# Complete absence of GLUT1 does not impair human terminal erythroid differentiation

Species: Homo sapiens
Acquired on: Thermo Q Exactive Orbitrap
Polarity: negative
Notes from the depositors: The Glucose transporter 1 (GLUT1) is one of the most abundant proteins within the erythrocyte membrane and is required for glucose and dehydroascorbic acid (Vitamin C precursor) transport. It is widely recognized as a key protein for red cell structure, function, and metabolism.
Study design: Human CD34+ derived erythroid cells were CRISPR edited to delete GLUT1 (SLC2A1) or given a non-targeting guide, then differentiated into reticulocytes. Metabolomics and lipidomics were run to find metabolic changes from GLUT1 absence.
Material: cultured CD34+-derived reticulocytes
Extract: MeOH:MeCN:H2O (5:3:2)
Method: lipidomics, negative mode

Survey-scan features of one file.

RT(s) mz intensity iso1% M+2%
106 659.323 2.3e4 - -
106 171.113 1.9e4 - -
106 213.124 1.4e4 - -
106 151.039 1.3e4 - -
106 167.090 1.1e4 - -
106 392.965 9.2e3 - -
106 261.150 1.7e5 14 -
106 219.175 3.0e4 - -
106 224.032 1.4e4 - -
106 224.141 1.3e4 - -
106 148.050 1.3e4 - -
106 1116.213 1.3e4 - -
106 152.082 1.1e4 - -
106 343.037 1.1e4 - -
106 159.014 9.2e3 - -
107 291.197 5.6e4 - -
107 343.228 5.3e4 - -
107 393.963 1.3e4 - -
107 365.233 5.5e4 - -
107 361.239 4.0e4 - -
107 273.150 2.3e4 - -
107 203.999 1.9e4 - -
108 315.254 3.4e4 - -
108 283.155 2.3e4 - -
108 399.275 1.5e4 - -
108 407.244 1.3e5 26 -
108 313.239 5.8e4 19 -
108 317.212 4.6e4 - -
108 307.159 4.6e4 25 78
108 168.002 2.9e4 - -
108 164.071 1.2e4 - -
108 198.088 1.2e4 - -
108 137.034 1.2e4 - -
108 292.200 9.7e3 - -
109 569.349 4.4e4 - -
109 194.093 1.1e4 - -
109 465.286 8.5e4 - -
109 208.950 3.9e4 - -
109 238.912 1.7e4 - -
109 208.109 1.5e4 - -
109 1158.170 1.2e4 - -
109 171.077 1.2e4 - -
109 267.171 1.0e4 - -
110 467.349 1.7e5 27 -
110 243.196 5.8e4 - -
110 826.544 5.8e4 47 -
110 470.324 5.7e4 33 -
110 407.328 5.3e4 28 -
110 339.254 1.4e4 - -
110 201.017 1.0e4 - -
110 489.250 7.0e4 33 -
110 408.312 2.6e4 - -
110 775.370 1.9e4 - -
110 162.019 1.0e4 - -
110 201.035 9.7e3 - -
110 437.254 9.7e4 25 -
110 483.275 7.2e4 37 -
110 350.126 5.5e4 - -
110 347.151 2.6e4 - -
110 251.165 2.4e4 - -
110 299.026 2.3e4 - -
110 279.196 2.0e4 - -
110 373.045 1.8e4 - -
110 223.019 9.9e3 - -
110 132.922 9.1e3 - -
111 197.154 9.3e4 15 -
111 617.777 4.6e4 57 -
111 348.276 2.0e4 - -
111 192.981 1.3e4 - -
111 157.050 1.2e4 - -
111 323.187 1.1e4 - -
111 200.129 1.0e4 - -
111 250.120 1.0e4 - -
111 201.061 8.8e3 - -
111 525.665 2.8e4 45 -
111 1345.389 1.9e4 - -
111 567.261 1.7e4 - -
111 1346.056 1.7e4 - -
111 1116.214 1.4e4 - -
111 355.249 1.3e4 - -
111 237.978 1.2e4 - -
112 315.197 7.1e4 - -
112 497.291 2.8e4 - -
112 201.021 2.5e4 - -
112 428.874 1.4e4 - -
112 177.091 1.2e4 - -
112 202.098 1.2e4 - -
112 139.075 1.1e4 - -
112 922.566 1.0e4 - -
112 350.210 8.0e4 - -
112 183.011 1.5e4 - -
112 214.144 1.3e4 - -
112 166.040 1.2e4 - -
113 257.155 9.1e4 - -
113 321.174 4.5e4 - -
113 495.215 1.8e4 - -
113 379.156 1.8e4 - -
113 382.131 1.7e4 - -
113 382.307 1.5e4 - -
113 460.245 1.2e4 - -
113 217.087 2.9e4 - -
113 303.197 2.4e4 - -
113 585.286 2.2e4 - -
113 239.165 1.9e4 - -
114 261.186 3.0e4 - -
114 409.260 1.9e4 - -
114 375.218 1.9e4 - -
114 363.254 1.4e4 - -
114 815.179 9.2e3 - -
114 567.333 3.6e4 - -
114 501.134 2.5e4 - -
114 175.087 1.1e4 - -
114 139.050 9.3e3 - -
114 467.301 8.5e4 35 -
114 457.191 3.2e4 - -
114 235.170 3.1e4 - -
114 237.974 1.5e4 - -
114 303.233 1.0e4 - -
115 305.176 3.3e4 - -
115 285.207 3.2e4 - -
115 507.348 2.6e4 - -
115 894.156 1.0e4 - -
115 178.858 8.5e3 - -
115 473.201 2.2e4 - -
115 233.191 2.0e4 - -
115 835.428 1.7e4 - -
115 383.280 1.1e4 - -
115 202.108 1.0e4 - -
116 305.212 4.0e4 - -
116 481.365 3.3e4 - -
116 481.317 2.5e4 - -
116 449.255 2.4e4 - -
116 407.244 2.1e4 - -
116 287.223 1.5e4 - -
116 218.999 1.2e4 - -
116 206.974 8.4e3 - -
116 314.078 1.2e5 - -
116 315.075 7.7e4 - -
116 298.046 5.8e4 - -
116 429.301 4.7e4 - -
116 299.044 4.6e4 - -
116 281.212 3.7e4 - -
116 267.233 8.7e3 - -
116 199.850 7.9e3 - -
117 319.228 9.5e4 23 -
117 437.291 2.3e4 - -
117 754.452 2.1e4 - -
117 201.076 9.2e3 - -
117 195.102 8.9e3 - -
117 526.673 4.9e4 48 -
117 321.243 1.3e4 - -
117 201.149 1.2e4 - -
117 255.160 1.0e4 - -
117 217.013 8.0e3 - -
118 293.212 1.4e5 20 -
118 323.169 3.8e4 - -
118 556.243 2.7e4 - -
118 516.273 1.7e4 - -
118 191.082 1.1e4 - -
118 451.270 1.8e5 31 -
118 291.160 1.3e5 22 -
118 296.231 6.9e4 - -
118 536.181 3.2e4 - -
118 327.254 3.0e4 - -
118 285.244 2.7e4 - -
118 262.156 8.9e3 - -
119 497.291 1.8e5 39 -
119 913.426 7.2e4 40 -
119 501.665 1.9e4 - -
119 529.730 1.7e4 - -
119 492.220 1.4e5 43 -
119 519.296 1.0e5 34 -
119 279.164 7.9e4 20 -
119 520.232 2.5e4 67 -
119 985.446 1.9e4 - -
119 569.345 1.6e4 - -
119 271.119 1.3e4 - -
119 255.219 9.2e3 - -
120 506.349 1.8e5 31 -
120 211.170 1.3e5 15 -
120 519.225 3.0e4 - -
120 506.235 2.6e4 54 -
120 481.353 1.2e4 - -
120 152.082 1.1e4 - -
120 413.210 9.8e4 - -
120 477.214 5.1e4 - -
120 491.212 4.5e4 45 -
120 432.179 2.9e4 - -
120 488.338 2.6e4 - -
120 321.220 2.1e4 - -
120 498.219 2.1e4 - -
120 543.216 1.8e4 - -
120 352.226 1.7e4 - -
120 883.418 1.5e4 - -
121 701.333 8.9e4 40 -
121 396.146 5.7e4 - -
121 327.145 3.4e4 - -
121 162.060 3.4e4 - -
121 505.228 3.2e4 55 -
121 183.011 3.1e4 - -
